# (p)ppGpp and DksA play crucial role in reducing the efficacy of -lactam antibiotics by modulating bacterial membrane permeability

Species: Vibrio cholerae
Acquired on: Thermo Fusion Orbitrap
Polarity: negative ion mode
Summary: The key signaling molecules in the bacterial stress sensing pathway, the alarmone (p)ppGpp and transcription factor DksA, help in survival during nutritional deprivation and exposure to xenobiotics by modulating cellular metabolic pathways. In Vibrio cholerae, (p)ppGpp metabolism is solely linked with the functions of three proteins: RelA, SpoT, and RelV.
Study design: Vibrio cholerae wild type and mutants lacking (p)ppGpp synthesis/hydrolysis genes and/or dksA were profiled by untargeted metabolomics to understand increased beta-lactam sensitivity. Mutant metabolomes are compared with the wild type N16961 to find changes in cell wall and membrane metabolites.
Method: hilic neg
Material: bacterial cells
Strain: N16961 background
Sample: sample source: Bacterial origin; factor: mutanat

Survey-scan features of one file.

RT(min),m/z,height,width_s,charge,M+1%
3.89,243.9775,1.3e4,16,-,-
3.89,151.0390,1.3e4,32,-,-
3.89,164.8393,1.3e4,21,-,-
3.89,320.7174,1.3e4,48,-,-
3.89,467.2441,1.2e4,104,-,-
3.89,307.9363,1.1e4,18,-,-
3.89,208.0008,1.1e4,14,-,-
3.89,290.8406,1.0e4,41,-,-
3.89,268.7932,1.0e4,35,-,-
3.89,245.9746,8.7e3,14,-,-
3.89,283.9306,7.7e3,11,-,-
3.89,352.7547,6.9e3,20,-,-
3.89,157.9081,5.9e3,16,-,-
3.89,340.7287,4.9e3,25,-,-
3.89,435.6458,4.7e3,21,-,-
3.92,186.0188,5.5e4,18,-,-
3.92,119.9468,4.2e4,39,-,-
3.92,120.9276,2.2e4,43,-,-
3.92,259.9516,1.6e4,16,-,-
3.92,168.8575,1.0e4,39,-,-
3.92,361.7134,8.0e3,43,-,-
3.92,209.8535,6.4e3,14,-,-
3.92,655.3788,6.4e3,11,-,-
3.92,208.0477,5.8e3,27,-,-
3.92,289.0873,5.7e3,28,-,-
3.92,707.5421,4.9e3,11,-,-
3.95,173.0818,2.6e4,16,-,-
3.95,146.9658,2.6e4,30,-,-
3.95,102.9567,2.2e4,34,-,-
3.95,444.2465,2.0e4,12,-,-
3.95,250.1451,1.8e4,192,-,-
3.95,134.9433,1.5e4,53,-,-
3.95,181.0479,1.5e4,25,-,-
3.95,135.0450,1.3e4,179,-,-
3.95,304.0634,1.1e4,30,-,-
3.95,283.7862,8.5e3,41,-,-
3.95,154.0369,7.7e3,48,-,-
3.95,182.0319,7.0e3,25,-,-
3.95,331.1498,6.8e3,39,-,-
3.95,257.2399,6.7e3,67,-,-
